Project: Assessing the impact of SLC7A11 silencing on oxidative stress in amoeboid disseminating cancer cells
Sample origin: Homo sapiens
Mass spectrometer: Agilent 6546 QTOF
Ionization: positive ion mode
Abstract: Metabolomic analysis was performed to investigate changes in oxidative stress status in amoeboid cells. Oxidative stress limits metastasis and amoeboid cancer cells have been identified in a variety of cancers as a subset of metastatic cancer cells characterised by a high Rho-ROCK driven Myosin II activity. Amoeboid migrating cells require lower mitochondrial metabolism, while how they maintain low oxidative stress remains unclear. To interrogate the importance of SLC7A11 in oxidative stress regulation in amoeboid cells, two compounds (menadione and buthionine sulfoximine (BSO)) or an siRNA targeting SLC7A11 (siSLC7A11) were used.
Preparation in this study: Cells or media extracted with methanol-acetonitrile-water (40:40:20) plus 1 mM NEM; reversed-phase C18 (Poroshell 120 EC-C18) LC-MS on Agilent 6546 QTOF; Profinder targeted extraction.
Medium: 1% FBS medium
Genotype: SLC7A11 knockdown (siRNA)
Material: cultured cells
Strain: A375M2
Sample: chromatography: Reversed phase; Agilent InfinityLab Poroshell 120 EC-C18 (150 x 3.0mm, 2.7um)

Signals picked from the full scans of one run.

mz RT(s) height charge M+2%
471.204 477 5.8e3 - -
468.279 478 1.5e4 1 -
104.063 478 9.0e3 - -
261.089 478 5.7e3 - -
101.038 479 7.4e3 - -
245.185 479 6.5e3 - -
423.141 480 9.8e3 - -
100.075 480 9.7e3 - -
116.034 480 7.9e3 - -
418.063 480 5.4e3 - -
407.165 480 5.3e3 - -
477.173 481 2.2e4 1 -
124.075 481 2.2e4 1 -
609.989 481 1.6e4 1 -
128.001 481 1.4e4 - -
483.190 481 1.3e4 1 -
471.974 481 1.3e4 - -
242.084 481 1.3e4 - -
631.969 481 1.2e4 - -
440.041 481 1.2e4 - -
224.088 481 1.2e4 1 -
418.050 481 1.2e4 1 -
653.136 481 1.1e4 - -
256.153 481 1.0e4 - -
160.096 481 8.7e3 - -
647.936 481 8.2e3 - -
462.024 481 7.8e3 - -
653.951 481 7.7e3 - -
675.115 481 6.5e3 1 -
420.039 481 6.4e3 - -
675.934 481 5.4e3 - -
156.101 481 5.4e3 - -
691.081 481 5.0e3 - -
200.058 481 5.0e3 - -
295.125 482 1.5e4 1 -
477.990 482 8.1e3 - -
202.116 482 7.7e3 - -
341.911 482 5.7e3 - -
113.059 482 5.5e3 - -
357.975 483 9.0e3 - -
